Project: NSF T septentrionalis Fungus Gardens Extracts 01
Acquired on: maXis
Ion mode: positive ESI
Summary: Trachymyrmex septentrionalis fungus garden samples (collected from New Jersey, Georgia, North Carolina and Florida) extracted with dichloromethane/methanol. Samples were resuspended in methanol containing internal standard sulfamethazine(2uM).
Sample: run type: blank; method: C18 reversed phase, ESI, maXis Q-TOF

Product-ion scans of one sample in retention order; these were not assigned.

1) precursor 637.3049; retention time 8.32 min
DOMINANT (> 30 %): [393.0869, 525.1824, 581.2463, 582.2450]
INTERMEDIATE (10–30 %): [295.1144, 337.0220, 526.1902, 583.2468, 635.1341]
MINOR (≤ 10 %): [189.1582, 220.1297, 223.0578, 235.1302, 236.1526, 284.2626, 359.2016, 373.2789, 381.1122, 381.1461, 394.0882, 449.1477, 469.1216, 471.1197, 538.3275, 552.2851, 553.2712, 606.1329, 635.2794]

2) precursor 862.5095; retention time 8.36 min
DOMINANT (> 30 %): [621.4871, 745.4804, 804.5476, 805.5525]
INTERMEDIATE (10–30 %): [283.0233, 502.3224, 599.5012, 600.5002, 622.4888, 623.4983, 746.4709, 747.4778, 806.5586]
MINOR (≤ 10 %): [248.0288, 254.1263, 263.2331, 301.0624, 320.0931, 465.2570, 484.8996, 578.2557, 603.5290, 604.5408, 720.6982, 805.6484, 808.5584, 826.4600, 859.4757]

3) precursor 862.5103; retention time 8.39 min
DOMINANT (> 30 %): [621.4848, 745.4731, 804.5502, 805.5588]
INTERMEDIATE (10–30 %): [599.4984, 600.5077, 622.4849, 623.4927, 746.4785, 747.4934, 806.5714]
MINOR (≤ 10 %): [259.9974, 267.2766, 271.1493, 284.0131, 287.0230, 327.1820, 346.9863, 465.2209, 504.3421, 601.5074, 603.5325, 622.6465, 745.5488, 746.5244, 748.4948, 807.5621, 808.5738]

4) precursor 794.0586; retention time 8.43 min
DOMINANT (> 30 %): [184.0732, 599.5029, 621.4775, 745.4806, 746.4738, 782.5678, 783.5663]
INTERMEDIATE (10–30 %): [185.0783, 402.9975, 520.3326, 575.4996, 577.5165, 579.5086, 586.4813, 605.5535, 611.5013, 622.4761, 679.4846, 781.5414, 784.4803, 784.5592, 789.5667, 790.4943, 790.6099, 791.0818]
MINOR (≤ 10 %): [759.5371, 773.5717, 788.5006]

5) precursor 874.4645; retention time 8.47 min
DOMINANT (> 30 %): [502.3270]
INTERMEDIATE (10–30 %): [184.0716, 277.9643, 283.0182, 293.9800, 294.2110, 297.2380, 503.3254, 575.4910, 592.2313, 599.5005, 697.4075, 737.2921, 804.5692, 805.5704, 820.5551]
MINOR (≤ 10 %): [264.2453, 440.2220, 484.4203, 491.3225, 493.2119, 594.2289, 600.5304, 607.4641, 657.1066, 747.4741, 804.5325, 840.4572]

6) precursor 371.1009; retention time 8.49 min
DOMINANT (> 30 %): [266.9979, 268.9799, 285.0097, 299.0612]
INTERMEDIATE (10–30 %): [267.9998, 281.0472, 283.0302, 286.0097, 287.0062, 300.0611, 303.0199]
MINOR (≤ 10 %): [184.0740, 193.0537, 225.0427, 250.9706, 258.9752, 265.0125, 269.9798, 270.9856, 278.9680, 282.0530, 288.0046, 299.0281, 301.0602, 304.0238, 305.0254, 355.0750, 368.4275]

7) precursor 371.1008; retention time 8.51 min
DOMINANT (> 30 %): [266.9981, 268.9787, 285.0089, 299.0613]
INTERMEDIATE (10–30 %): [281.0516, 286.0089, 287.0077, 303.0201]
MINOR (≤ 10 %): [207.0270, 208.0362, 225.0432, 227.0218, 243.0186, 248.9883, 250.9684, 258.9550, 265.0192, 268.0019, 269.9781, 270.9738, 282.0513, 283.0303, 284.0430, 288.0094, 300.0608, 301.0608, 304.0204, 305.0233]

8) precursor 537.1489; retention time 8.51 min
DOMINANT (> 30 %): [223.0630, 225.0426, 266.9980, 285.0094, 299.0616, 355.0699]
INTERMEDIATE (10–30 %): [226.0438, 268.9798, 281.0522, 286.0111, 300.0623, 301.0596, 303.0198, 356.0700, 357.0673]
MINOR (≤ 10 %): [207.0322, 224.0645, 227.0264, 267.9980, 270.9731, 282.0494, 283.0305, 287.0074, 304.0228, 358.0663, 359.0285, 373.0793, 375.0791]

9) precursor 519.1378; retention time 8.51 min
DOMINANT (> 30 %): [281.0535, 299.0614]
INTERMEDIATE (10–30 %): [239.0913, 282.0509, 300.0605, 301.0617, 326.9677, 344.9795, 359.0307]
MINOR (≤ 10 %): [207.0351, 222.0908, 223.0676, 225.0420, 248.9879, 266.2113, 267.0011, 283.0334, 285.0213, 302.0518, 324.9853, 341.0194, 342.0116, 345.9740, 346.9768, 347.9704, 355.0614, 360.0284, 412.9517]

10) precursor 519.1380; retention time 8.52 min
DOMINANT (> 30 %): [299.0627]
INTERMEDIATE (10–30 %): [225.0403, 239.0898, 281.0528, 282.0518, 285.0230, 300.0625, 301.0577, 326.9682, 344.9795, 359.0278]
MINOR (≤ 10 %): [223.0587, 241.0934, 248.0097, 265.0542, 267.0040, 268.0028, 283.0437, 284.0279, 297.9159, 303.0124, 324.9959, 327.9673, 343.0005, 345.9810, 355.0649, 360.0378, 385.6836]

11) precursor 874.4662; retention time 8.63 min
DOMINANT (> 30 %): [502.3342]
INTERMEDIATE (10–30 %): [184.0740, 283.0244, 293.9796, 295.9753, 482.2688, 604.0668, 621.4883, 761.5085, 804.5566, 806.5590]
MINOR (≤ 10 %): [203.1027, 275.9674, 284.0207, 286.9926, 312.0055, 337.1401, 354.0365, 452.3179, 503.3265, 560.2677, 576.2626, 576.5096, 599.5083, 613.4846, 687.3479, 729.4302, 760.4841]

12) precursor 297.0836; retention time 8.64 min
DOMINANT (> 30 %): [265.0185, 267.0010, 281.0566, 283.0317]
INTERMEDIATE (10–30 %): [155.0638, 187.1242, 207.0403, 225.0515, 229.0058, 241.0531, 248.9964, 256.9742, 266.0159, 268.0017, 282.0518, 284.0360, 284.0735, 285.0027, 285.0258]
MINOR (≤ 10 %): [211.9907, 223.0290, 227.0308, 250.9653, 254.1703, 268.9881, 283.9807, 286.0089, 295.1834]

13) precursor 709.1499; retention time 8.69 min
DOMINANT (> 30 %): [709.1521]
INTERMEDIATE (10–30 %): [223.0628, 705.5162, 707.1813, 707.4844]
MINOR (≤ 10 %): [184.0699, 283.0414, 299.0574, 313.2743, 353.2878, 355.0584, 355.2172, 357.0729, 391.2680, 417.1514, 460.9438, 479.2435, 485.2968, 531.4370, 575.5027, 591.5480, 639.5991, 705.4706, 707.3810, 707.6113]

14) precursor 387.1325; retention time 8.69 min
DOMINANT (> 30 %): [281.0497, 283.0323, 299.0613]
INTERMEDIATE (10–30 %): [300.0614]
MINOR (≤ 10 %): [207.0312, 209.0298, 223.0683, 225.0481, 226.0509, 227.0420, 247.0206, 248.9904, 266.9995, 267.9982, 268.9819, 269.9768, 278.9884, 281.0863, 282.0582, 284.0325, 285.0121, 285.0490, 296.3307, 301.0602, 317.0769, 318.9989, 384.3224, 385.3389]

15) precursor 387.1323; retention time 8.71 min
DOMINANT (> 30 %): [281.0530, 299.0624]
INTERMEDIATE (10–30 %): [283.0330, 300.0634, 301.0684]
MINOR (≤ 10 %): [203.0089, 207.0314, 209.0138, 225.0455, 226.0417, 227.0194, 239.1095, 248.9904, 249.9910, 265.0190, 266.9990, 268.0007, 269.0038, 270.9329, 282.0590, 284.0346, 285.0234, 286.0208, 287.0070, 302.0551, 307.9967, 345.9065, 346.7829]

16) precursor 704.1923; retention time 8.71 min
DOMINANT (> 30 %): [223.0634, 225.0430, 299.0617, 355.0683, 356.0740, 429.0904]
INTERMEDIATE (10–30 %): [184.0733, 224.0640, 281.0519, 285.0077, 300.0668, 341.0166, 342.0208, 357.0666, 359.0294, 360.0312, 373.0794]
MINOR (≤ 10 %): [227.0240, 266.9973, 282.0558, 286.0124, 301.0592, 361.0257, 371.0960, 374.0932, 416.0294, 430.0826, 431.0867]

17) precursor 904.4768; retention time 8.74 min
DOMINANT (> 30 %): [305.9804, 904.4709]
INTERMEDIATE (10–30 %): [306.9810, 307.9849, 503.3258, 512.2090, 525.3129, 526.3068, 533.1414, 548.3131, 601.5229, 603.5488, 605.2850, 622.5088, 623.2993, 736.4853, 747.4862, 764.4242, 781.5643, 783.5638, 785.4829, 786.4792, 801.4744, 804.5555]
MINOR (≤ 10 %): [305.1262, 591.2584, 760.4736, 787.4988]

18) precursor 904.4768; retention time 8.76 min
DOMINANT (> 30 %): [305.9793]
INTERMEDIATE (10–30 %): [184.0773, 269.0016, 281.1741, 306.9857, 335.9889, 517.1038, 523.1652, 563.2111, 571.3174, 603.2826, 603.5257, 622.4912, 746.4761, 759.4499, 761.4578, 783.5488, 785.1567, 787.1479, 788.5319, 802.5112, 805.5422, 806.6053, 811.4128, 884.5010, 899.4716, 904.4827]
MINOR (≤ 10 %): [887.4376]

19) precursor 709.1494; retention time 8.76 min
DOMINANT (> 30 %): [709.1541]
INTERMEDIATE (10–30 %): [267.0072, 286.0073, 287.0035, 299.0591, 301.0564, 355.0699, 356.0730, 357.0671]
MINOR (≤ 10 %): [223.0588, 230.0135, 231.9916, 249.0691, 269.1491, 281.0498, 343.0208, 358.0668, 359.0277, 359.0951, 360.0474, 361.0280, 362.0559, 431.0834, 479.3038, 601.1697, 611.5015, 705.4820, 707.1780]

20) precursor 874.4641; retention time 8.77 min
DOMINANT (> 30 %): [502.3315]
INTERMEDIATE (10–30 %): [222.2413, 263.2351, 275.9639, 277.9662, 291.9825, 293.9883, 295.9851, 443.2520, 475.0087, 503.3271, 575.5068, 628.3268, 745.4653, 760.4808, 804.5635, 805.5474, 842.4727]
MINOR (≤ 10 %): [267.0055, 443.1095, 476.0159, 504.3456, 560.2422, 602.5187, 719.9201, 808.5659, 815.0725, 853.6429]

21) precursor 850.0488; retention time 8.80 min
DOMINANT (> 30 %): [575.5016, 808.0046]
INTERMEDIATE (10–30 %): [804.5444, 809.0109]
MINOR (≤ 10 %): [184.0721, 191.1033, 263.0524, 263.2365, 292.2689, 297.9656, 340.9813, 361.9738, 363.2079, 429.0946, 475.0183, 519.4672, 549.0781, 571.4564, 574.4925, 576.5028, 589.5193, 589.5946, 621.4873, 632.5085, 745.5425, 781.5671, 809.9888, 846.6820]

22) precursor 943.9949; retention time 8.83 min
DOMINANT (> 30 %): [804.5460, 943.9919]
INTERMEDIATE (10–30 %): [248.1387, 259.1913, 284.2455, 298.2770, 325.9957, 409.1800, 601.5153, 682.6219, 745.4810, 782.5618, 805.5309, 806.5762, 807.5778, 862.5336, 940.1647, 942.1243]
MINOR (≤ 10 %): [325.0069, 485.1015, 603.5300, 628.2414, 664.6384, 683.0281, 780.5665, 847.0031, 849.0688, 904.4883]

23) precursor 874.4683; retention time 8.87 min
DOMINANT (> 30 %): [502.3264]
INTERMEDIATE (10–30 %): [239.0924, 275.9724, 282.0051, 283.0241, 291.1757, 295.9826, 337.2103, 345.2086, 447.1233, 473.1607, 503.3385, 575.5103, 599.4093, 599.4955, 602.5369, 605.5439, 623.5325, 717.4383, 745.4812, 746.4983, 760.4792, 804.5662, 805.6713, 807.5571, 819.3569, 838.4892, 840.5013]

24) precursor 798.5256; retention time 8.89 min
DOMINANT (> 30 %): [184.0734, 599.5020]
INTERMEDIATE (10–30 %): [185.0828, 189.1570, 256.1841, 263.2332, 337.2197, 355.1207, 356.0583, 388.0977, 429.2638, 449.1986, 491.0598, 538.1726, 540.3675, 576.4960, 589.5558, 599.5441, 600.4977, 601.5251, 603.5305, 621.4958, 622.4832, 627.5244, 639.4661, 655.5486, 723.0431, 744.8376]

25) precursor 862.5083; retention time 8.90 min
DOMINANT (> 30 %): [601.5194, 621.4874, 622.4863, 745.4713, 804.5535, 805.5421, 806.5573, 859.1651, 860.1702]
INTERMEDIATE (10–30 %): [224.0934, 341.1768, 502.3290, 562.5284, 599.4997, 600.4955, 602.5336, 603.5352, 604.5423, 605.5831, 746.4691, 746.5020, 747.4927, 824.4198, 826.4688, 844.3732, 859.6397]
MINOR (≤ 10 %): [226.8763, 285.0226]

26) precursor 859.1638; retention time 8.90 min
DOMINANT (> 30 %): [283.0177, 599.5042, 621.4858, 745.4772, 804.5433, 859.1648]
INTERMEDIATE (10–30 %): [184.0733, 185.0825, 263.2404, 284.0214, 285.0241, 301.0628, 306.9750, 342.0074, 431.0840, 437.2491, 475.0007, 475.1414, 565.0791, 575.4891, 578.2214, 600.5101, 603.5357, 622.4916, 717.4416, 746.4811, 805.5527, 826.4518]

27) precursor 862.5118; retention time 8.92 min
DOMINANT (> 30 %): [621.4797, 622.4875, 745.4767, 804.5498, 805.5566, 806.5656, 859.1661, 860.1686]
INTERMEDIATE (10–30 %): [243.8980, 281.0571, 283.0210, 337.2598, 338.2783, 369.2347, 465.2362, 481.0968, 502.3247, 599.5029, 603.5506, 604.5456, 746.4903, 747.4981, 758.5024, 769.3687]
MINOR (≤ 10 %): [239.2319, 437.1967, 445.3408, 739.4499]

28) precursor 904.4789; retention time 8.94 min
DOMINANT (> 30 %): [305.9789, 904.4686]
INTERMEDIATE (10–30 %): [303.9880, 306.9785, 502.3301, 603.5231, 802.5331]
MINOR (≤ 10 %): [250.0575, 257.9593, 268.0087, 283.0210, 284.9987, 307.9735, 322.0117, 392.2691, 531.1484, 582.2023, 599.5213, 600.5098, 624.2256, 635.4740, 739.5087, 803.5381, 804.5472, 805.5464, 824.4349, 848.7382, 902.7544]

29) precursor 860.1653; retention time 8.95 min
DOMINANT (> 30 %): [745.4778, 804.5534, 860.1680]
INTERMEDIATE (10–30 %): [283.0199, 346.9697, 416.0491, 420.9857, 576.5082, 599.5009, 603.5408, 621.4817, 622.4861, 805.5482, 806.5611]
MINOR (≤ 10 %): [223.0740, 227.0342, 253.9064, 287.0097, 359.0367, 404.0036, 415.0362, 417.0325, 491.0502, 601.5078, 746.4788, 800.4064, 843.3743, 857.5043]

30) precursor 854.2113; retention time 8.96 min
DOMINANT (> 30 %): [283.0162, 299.0585, 355.0733, 400.9784, 418.9905, 489.0543, 575.4995, 576.5095, 577.5181]
INTERMEDIATE (10–30 %): [184.0801, 206.0661, 222.0860, 223.0628, 225.0458, 246.2290, 281.0530, 282.0237, 293.0567, 342.0252, 415.0384, 417.0462, 429.0898, 430.0980, 549.0298, 578.5149, 597.4943, 770.4980, 808.0042]

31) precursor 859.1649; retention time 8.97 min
DOMINANT (> 30 %): [283.0178, 575.5005, 599.5023, 621.4818, 745.4818, 804.5457, 805.5499, 859.1629]
INTERMEDIATE (10–30 %): [184.0701, 228.0174, 240.1033, 278.9703, 286.0064, 301.0563, 319.2896, 341.3130, 356.0700, 360.0464, 361.0586, 420.9876, 475.0040, 480.0624, 502.3327, 561.4907, 562.5575, 603.5384, 801.1661, 842.3959]

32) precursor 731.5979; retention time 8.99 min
DOMINANT (> 30 %): [184.0745]
INTERMEDIATE (10–30 %): [185.0694, 235.1290, 252.2695, 291.1882, 299.0577, 301.0625, 306.2691, 322.1122, 328.0928, 358.7176, 435.1815, 482.1505, 510.2414, 589.5286, 590.5428, 593.5668, 599.5019, 728.5065]
MINOR (≤ 10 %): [397.3853, 402.2374, 575.5178, 585.2608, 591.5640, 688.6078, 702.1985, 727.5700, 729.1810]

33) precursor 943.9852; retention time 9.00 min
DOMINANT (> 30 %): [325.0024, 682.6295, 745.4718, 804.5516, 805.5358]
INTERMEDIATE (10–30 %): [225.0430, 242.9378, 313.9831, 327.0014, 370.0446, 456.1216, 502.3239, 509.9902, 531.4661, 600.5139, 607.5405, 621.4944, 625.5085, 691.0703, 743.3907, 746.4965, 774.5222, 780.5377, 805.5982, 806.5676, 807.5471, 807.5829, 808.5906]

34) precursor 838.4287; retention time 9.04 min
DOMINANT (> 30 %): [575.5055, 576.5084, 577.5056, 808.0144]
INTERMEDIATE (10–30 %): [236.0321, 239.2464, 243.0545, 260.9190, 285.0186, 295.0563, 299.0685, 310.0443, 336.1391, 400.1917, 444.0736, 474.1432, 484.1541, 491.1524, 506.1243, 524.1623, 578.5289, 615.5155, 685.2382, 780.5691, 782.5569, 802.4033, 807.9688, 834.4051]

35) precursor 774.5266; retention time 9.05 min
DOMINANT (> 30 %): [184.0712, 575.5135]
INTERMEDIATE (10–30 %): [185.0753, 186.0824, 217.0514, 299.0639, 337.2757, 355.0707, 576.5013, 577.5153, 589.5229, 590.5188, 605.4335]
MINOR (≤ 10 %): [179.1403, 285.0093, 297.0820, 319.2696, 337.1671, 338.2772, 359.0355, 370.1630, 383.2172, 430.1820, 536.2089, 595.4924, 693.9994, 739.4203, 772.1147]

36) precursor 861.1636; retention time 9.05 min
DOMINANT (> 30 %): [283.0208, 804.5571, 805.5530, 859.1697, 861.1618]
INTERMEDIATE (10–30 %): [262.0533, 599.4987, 621.4866, 745.4642, 806.5654, 857.5573, 859.4993]
MINOR (≤ 10 %): [239.8942, 244.8958, 253.2003, 300.0595, 391.2271, 415.0283, 430.7104, 512.1647, 575.5045, 603.5379, 623.4965, 746.4828, 759.4835, 800.3646, 809.8096, 827.4868]

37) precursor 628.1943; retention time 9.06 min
DOMINANT (> 30 %): [223.0641, 285.0095, 299.0614, 355.0699, 356.0709, 359.0290]
INTERMEDIATE (10–30 %): [225.0430, 266.9978, 281.0525, 300.0630, 341.0176, 357.0662]
MINOR (≤ 10 %): [207.0307, 224.0654, 226.0432, 227.0263, 268.9785, 286.0103, 287.0096, 297.0812, 301.0586, 303.0213, 342.0197, 360.0287, 361.0267, 371.1016, 373.0818, 429.0891]

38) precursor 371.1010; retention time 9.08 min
DOMINANT (> 30 %): [266.9972, 268.9762, 285.0088]
INTERMEDIATE (10–30 %): [267.9980, 281.0524, 283.0290, 286.0120, 299.0616, 300.0581, 303.0231]
MINOR (≤ 10 %): [225.0458, 250.9690, 265.0153, 266.0212, 269.1302, 269.9790, 270.9754, 271.9842, 280.9626, 282.0501, 284.0290, 287.0097, 288.0089, 288.9688, 301.0703, 303.0672, 317.0622, 357.0582]

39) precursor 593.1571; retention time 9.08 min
DOMINANT (> 30 %): [239.0943, 267.0006, 285.0098, 299.0613, 355.0729, 356.0711]
INTERMEDIATE (10–30 %): [221.0831, 240.0926, 267.9987, 268.9774, 281.0501, 286.0104, 287.0070, 300.0601, 303.0215, 344.9793, 357.0665, 400.9814, 418.9956, 419.9930]
MINOR (≤ 10 %): [304.0195, 310.3161, 326.9647, 358.0661, 373.0735, 402.9839, 415.0388, 416.0326]

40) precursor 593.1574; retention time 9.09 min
DOMINANT (> 30 %): [239.0966, 266.9989, 285.0084, 299.0605, 355.0667, 356.0692, 418.9936]
INTERMEDIATE (10–30 %): [221.0836, 268.0002, 281.0514, 286.0125, 287.0096, 300.0606, 303.0214, 304.0153, 344.9695, 357.0688, 373.0773, 400.9870]
MINOR (≤ 10 %): [241.0915, 268.9855, 269.9730, 282.0563, 301.0574, 339.0277, 346.9751, 401.9828, 419.9898]

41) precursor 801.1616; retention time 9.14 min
DOMINANT (> 30 %): [599.4952, 600.5037, 621.4862, 622.4866, 745.4799, 746.4745]
INTERMEDIATE (10–30 %): [285.0102, 287.0544, 299.0606, 300.0659, 355.1007, 356.0695, 359.0285, 494.0263, 534.9641, 575.5029, 587.5429, 601.5195, 603.5259, 608.9818, 622.5444, 717.4515, 718.4390]
MINOR (≤ 10 %): [204.0398, 355.0605, 361.0428, 502.3697, 590.5548]

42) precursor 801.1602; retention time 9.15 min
DOMINANT (> 30 %): [599.5020, 600.5076, 621.4864, 622.4873, 745.4653]
INTERMEDIATE (10–30 %): [184.0703, 355.0642, 590.5523, 601.5146, 602.5158, 603.5252, 604.5643, 608.9922, 717.4431, 746.4865, 798.6503]
MINOR (≤ 10 %): [227.1230, 266.9926, 293.1576, 364.2860, 448.3105, 465.2346, 475.9945, 552.9960, 564.4012, 589.5566, 619.4111, 622.7239]

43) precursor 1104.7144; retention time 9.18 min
DOMINANT (> 30 %): [575.4983, 682.6367, 683.6371, 805.5586]
INTERMEDIATE (10–30 %): [251.1812, 255.1758, 422.8483, 464.6975, 484.1628, 511.2082, 525.4597, 616.1016, 646.0905, 665.6183, 701.6347, 708.4897, 726.3590, 745.5472, 758.2371, 760.4975, 767.2743, 793.3853, 804.5212, 889.1536, 936.7278, 971.3311, 1023.9565, 1065.7446]

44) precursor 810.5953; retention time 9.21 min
DOMINANT (> 30 %): [184.0734, 237.0608, 599.5017, 626.5249, 751.5251]
INTERMEDIATE (10–30 %): [208.0037, 221.1230, 238.0696, 412.0526, 420.4897, 463.9413, 502.3344, 561.4942, 575.4907, 576.5128, 577.4998, 596.8532, 597.9424, 602.5120, 604.5344, 613.5636, 622.4948, 624.4957, 627.5374, 646.9483, 749.5034, 807.7802, 808.5652]

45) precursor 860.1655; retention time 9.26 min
DOMINANT (> 30 %): [860.1669]
INTERMEDIATE (10–30 %): [283.0171, 361.0306]
MINOR (≤ 10 %): [225.0453, 285.0120, 286.0083, 287.0052, 299.0584, 301.0546, 341.0148, 355.0616, 356.0663, 357.0665, 358.0556, 359.0370, 360.0307, 415.0355, 416.0346, 417.0340, 418.0353, 420.9917, 575.5054, 599.5066, 621.5021, 745.4743, 804.5463, 805.5578, 857.5045]

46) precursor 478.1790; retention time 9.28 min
DOMINANT (> 30 %): [225.0419, 239.0963, 285.0109, 299.0612, 355.0748]
INTERMEDIATE (10–30 %): [221.0856, 223.0620, 224.0641, 227.0176, 267.0091, 269.9702, 281.0517, 300.0591, 356.0769]
MINOR (≤ 10 %): [227.0479, 246.1734, 268.0046, 268.9887, 284.0496, 288.0593, 288.1250, 298.0879, 299.2802, 301.0592, 303.0161, 305.0123, 357.0684, 475.3074]

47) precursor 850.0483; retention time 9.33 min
DOMINANT (> 30 %): [807.9993]
INTERMEDIATE (10–30 %): [575.5022, 576.5095, 809.0033]
MINOR (≤ 10 %): [189.1631, 196.8617, 200.9533, 206.0635, 223.0659, 248.0336, 263.2429, 285.1957, 286.9774, 305.9885, 403.7702, 411.7445, 429.1177, 502.3351, 577.5275, 613.4810, 676.7275, 706.4987, 707.4794, 711.1542, 778.9358, 810.0070, 846.6631, 847.0947]

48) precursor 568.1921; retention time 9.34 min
DOMINANT (> 30 %): [223.0626, 237.0791, 238.0785, 299.0607, 300.0597, 355.0720]
INTERMEDIATE (10–30 %): [225.0425, 266.9991, 281.0538, 282.0508, 285.0102, 286.0129, 310.3061, 341.0245, 344.9770, 356.0723, 357.0632, 359.0298, 415.0354]
MINOR (≤ 10 %): [224.0620, 225.0771, 227.0456, 239.0762, 265.0230, 282.2831, 301.0537, 360.0291, 373.0797]

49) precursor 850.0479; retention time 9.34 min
DOMINANT (> 30 %): [575.5073, 808.0013]
INTERMEDIATE (10–30 %): [809.0007]
MINOR (≤ 10 %): [243.9039, 281.2528, 299.0560, 305.9759, 307.0990, 340.1521, 344.9683, 356.0595, 371.1038, 382.2567, 429.0898, 464.8427, 523.9499, 574.1357, 577.5117, 586.9431, 591.5262, 601.5097, 648.2696, 705.4744, 810.0076, 839.9147, 846.6266, 847.1445, 847.6214]

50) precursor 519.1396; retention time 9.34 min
DOMINANT (> 30 %): [281.0513, 299.0601]
INTERMEDIATE (10–30 %): [225.0445, 227.0370, 284.0344, 300.0606, 301.0636, 344.9756, 345.9812, 347.2021, 359.0247, 415.0337]
MINOR (≤ 10 %): [202.1528, 210.0164, 215.1268, 235.1003, 237.1320, 240.0992, 268.0005, 281.2486, 284.9683, 299.1051, 326.9713, 341.0151, 346.9676, 377.7914, 417.0205, 447.2551]

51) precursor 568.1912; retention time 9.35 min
DOMINANT (> 30 %): [223.0629, 237.0795, 281.0505, 285.0111, 299.0618, 300.0604, 355.0685]
INTERMEDIATE (10–30 %): [225.0429, 238.0807, 266.9991, 282.0483, 286.0118, 301.0594, 344.9754, 356.0697, 357.0640, 359.0289, 415.0420]
MINOR (≤ 10 %): [226.0490, 227.0389, 239.0753, 267.9997, 282.2798, 283.0426, 310.3108, 326.9679, 341.0170, 345.9760]
